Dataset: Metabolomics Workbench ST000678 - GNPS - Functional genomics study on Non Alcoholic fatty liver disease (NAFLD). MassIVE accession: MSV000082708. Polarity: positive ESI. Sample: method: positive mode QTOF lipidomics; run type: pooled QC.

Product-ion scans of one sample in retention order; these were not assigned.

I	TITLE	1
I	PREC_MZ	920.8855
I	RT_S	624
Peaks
[88.113,511] [89.117,102] [102.128,302] [575.492,31] [577.511,48] [603.546,40] [605.555,71] [606.540,38] [612.612,55] [613.891,206]
[614.891,720] [615.894,999] [616.897,288] [903.786,42]

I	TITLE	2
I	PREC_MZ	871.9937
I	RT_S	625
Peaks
[547.481,116] [548.489,62] [549.482,517] [572.482,68] [572.576,64] [573.489,600] [574.492,59] [575.506,217] [577.521,87] [599.508,131]
[601.507,174] [601.536,240] [602.521,61] [603.535,999] [627.548,153] [854.723,72] [855.721,89] [855.752,61]

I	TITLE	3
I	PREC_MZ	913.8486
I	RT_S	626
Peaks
[339.290,165] [340.292,96] [576.506,87] [589.518,537] [590.522,936] [592.536,108] [603.533,528] [604.537,999] [613.519,377] [614.522,771]
[616.537,101] [627.533,129] [628.537,273] [640.536,74] [642.551,113] [878.765,121] [895.868,150] [896.779,561]

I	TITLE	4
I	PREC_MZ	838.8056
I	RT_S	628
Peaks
[537.485,257] [538.489,592] [539.494,579] [549.488,63] [550.489,230] [551.496,343] [552.505,255] [553.509,283] [563.503,236] [564.506,817]
[565.510,999] [566.524,203] [567.523,244] [577.518,135] [578.520,454] [579.524,574] [592.539,89] [593.541,124]

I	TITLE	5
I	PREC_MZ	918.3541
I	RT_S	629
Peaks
[612.888,72] [613.892,771] [614.896,81] [918.351,999]

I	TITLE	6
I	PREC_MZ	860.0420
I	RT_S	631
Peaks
[553.498,30] [577.514,999] [603.533,409] [841.764,74]

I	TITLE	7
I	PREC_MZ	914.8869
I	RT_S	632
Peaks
[339.289,55] [563.504,76] [577.518,71] [589.519,307] [591.532,126] [601.519,122] [603.534,609] [615.535,999] [617.551,158] [627.533,64]
[629.550,271] [632.634,39] [641.551,62] [643.565,63] [655.565,39] [879.779,58] [896.879,51] [897.791,286]

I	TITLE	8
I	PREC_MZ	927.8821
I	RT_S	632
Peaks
[205.194,55] [271.242,104] [272.245,58] [289.252,151] [290.256,84] [339.289,202] [340.293,125] [576.507,71] [602.523,84] [603.533,723]
[604.537,999] [627.534,455] [628.537,677] [630.554,103] [656.569,80] [892.784,123] [910.794,504] [924.857,55]

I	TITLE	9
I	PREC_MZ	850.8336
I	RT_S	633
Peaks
[239.236,39] [549.488,210] [551.502,820] [577.517,999] [579.532,110] [605.550,129] [833.760,53]

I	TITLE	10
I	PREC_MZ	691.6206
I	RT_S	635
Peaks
[135.116,34] [147.114,50] [244.219,35] [369.350,675] [370.357,999] [413.254,31] [674.604,43]

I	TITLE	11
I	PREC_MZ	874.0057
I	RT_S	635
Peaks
[496.830,106] [549.492,140] [550.496,378] [551.504,294] [573.501,200] [574.491,243] [574.513,143] [575.510,661] [576.513,201] [577.523,258]
[591.537,185] [600.520,132] [601.506,234] [601.521,157] [602.516,318] [603.533,999] [604.539,396] [605.526,220]

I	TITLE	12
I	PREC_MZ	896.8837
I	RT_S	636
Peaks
[264.267,99] [392.379,6] [392.394,6] [577.522,13] [612.588,17] [612.612,10] [614.509,13] [614.622,114] [626.545,7] [881.750,23]
[894.028,18] [896.877,999]

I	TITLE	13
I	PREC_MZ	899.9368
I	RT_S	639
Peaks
[271.239,58] [289.261,61] [339.289,88] [575.501,230] [576.503,273] [577.516,999] [599.504,116] [600.511,164] [601.517,546] [602.519,81]
[603.535,365] [604.521,53] [627.523,269] [628.525,106] [629.536,57] [629.557,88] [882.742,54] [883.770,198]

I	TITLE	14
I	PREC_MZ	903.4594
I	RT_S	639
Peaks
[265.253,57] [339.290,53] [575.505,45] [576.507,55] [577.519,250] [578.522,238] [601.520,41] [602.524,55] [603.533,999] [604.537,691]
[605.553,84] [606.548,104] [629.551,168] [630.554,206] [631.568,41] [632.570,63] [885.793,36] [886.795,215]

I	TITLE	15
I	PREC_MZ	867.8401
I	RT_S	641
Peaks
[553.507,72] [564.507,129] [565.512,385] [566.518,802] [567.524,999] [568.527,813] [577.517,101] [578.521,484] [579.523,956] [580.528,808]
[581.542,72] [591.536,81] [592.535,492] [593.540,956] [594.544,831] [606.549,74] [607.559,177] [608.562,152]

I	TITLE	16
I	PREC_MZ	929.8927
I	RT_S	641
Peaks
[339.289,130] [340.293,107] [577.517,342] [578.521,434] [601.518,103] [602.522,188] [603.532,598] [604.535,766] [628.539,84] [629.547,733]
[630.551,999] [631.575,144] [632.569,295] [655.565,213] [656.568,398] [894.799,200] [912.807,786] [926.868,79]

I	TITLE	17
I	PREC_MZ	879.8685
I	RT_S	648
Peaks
[550.492,33] [551.505,73] [552.507,139] [577.518,686] [578.522,999] [579.533,681] [580.536,984] [605.549,588] [606.553,915] [608.569,57]
[634.585,31] [862.795,62] [877.010,34]

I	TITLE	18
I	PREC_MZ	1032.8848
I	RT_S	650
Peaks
[339.288,7] [395.330,7] [601.518,8] [603.531,67] [627.541,6] [629.544,19] [631.568,18] [655.570,9] [657.589,8] [681.580,10]
[683.598,7] [705.581,14] [707.599,21] [733.611,140] [735.624,10] [997.854,5] [1015.867,122] [1032.893,999]

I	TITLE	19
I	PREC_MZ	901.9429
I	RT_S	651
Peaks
[575.510,30] [576.509,34] [577.518,127] [578.522,178] [601.521,159] [602.523,276] [603.531,999] [604.537,163] [619.566,60] [628.535,48]
[629.542,31] [630.548,31] [866.761,33] [884.776,71]

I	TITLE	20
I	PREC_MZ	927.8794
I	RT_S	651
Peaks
[265.249,47] [271.239,55] [289.251,79] [339.290,107] [576.503,45] [577.505,53] [578.533,68] [601.521,62] [602.516,60] [603.533,568]
[604.537,999] [605.550,60] [627.534,222] [628.539,625] [629.554,173] [630.555,65] [892.790,95] [910.793,331]

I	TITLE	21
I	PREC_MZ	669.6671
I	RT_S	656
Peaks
[369.353,708] [370.356,999]

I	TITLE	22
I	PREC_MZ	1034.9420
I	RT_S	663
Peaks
[577.521,70] [603.532,91] [627.535,68] [629.551,193] [655.564,174] [657.580,229] [659.597,125] [681.580,113] [683.595,331] [685.610,78]
[707.595,122] [709.610,212] [711.628,302] [713.639,96] [735.627,612] [761.643,106] [999.875,81] [1017.886,999]

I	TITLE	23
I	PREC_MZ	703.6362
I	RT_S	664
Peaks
[184.075,183] [189.168,9] [215.172,23] [259.244,15] [261.254,15] [287.266,23] [327.304,12] [335.285,41] [367.326,53] [367.340,30]
[369.345,96] [369.363,35] [401.344,20] [415.353,14] [547.522,21] [662.571,41] [701.296,24] [703.633,999]

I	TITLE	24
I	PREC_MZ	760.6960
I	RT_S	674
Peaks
[184.072,999] [287.269,52] [301.289,54] [369.349,968] [381.345,38] [383.370,287] [743.661,66] [743.680,34] [758.180,40] [760.700,612]

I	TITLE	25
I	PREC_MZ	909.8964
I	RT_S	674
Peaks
[523.468,168] [524.475,221] [551.503,120] [552.505,187] [579.535,243] [580.539,402] [607.566,489] [608.570,999] [635.598,372] [636.601,863]
[663.628,99] [664.632,318]

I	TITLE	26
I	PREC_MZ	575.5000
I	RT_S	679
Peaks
[55.056,5] [121.098,8] [135.119,7] [149.023,135] [150.026,44] [205.086,63] [206.090,36] [237.223,11] [265.250,27] [279.158,165]
[280.162,157] [339.289,15] [575.501,999]

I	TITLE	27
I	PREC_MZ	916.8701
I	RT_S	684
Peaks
[575.500,395] [577.521,59] [589.526,40] [591.526,37] [603.533,999] [617.551,307] [631.569,52] [647.632,48]

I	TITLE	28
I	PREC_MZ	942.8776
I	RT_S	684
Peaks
[575.516,14] [593.572,12] [599.516,14] [601.518,87] [603.537,108] [617.572,13] [619.601,126] [621.612,57] [627.529,22] [629.549,346]
[643.565,34] [643.593,33] [669.610,35] [671.630,32] [671.652,15] [925.789,12] [925.848,53] [942.864,999]

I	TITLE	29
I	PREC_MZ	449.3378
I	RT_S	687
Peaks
[59.063,581] [386.350,27] [449.339,999]

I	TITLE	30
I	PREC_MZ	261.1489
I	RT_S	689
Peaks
[98.977,999] [99.977,224] [140.000,176] [158.992,125] [159.028,313] [160.003,126] [178.099,66] [243.126,310] [244.151,155]
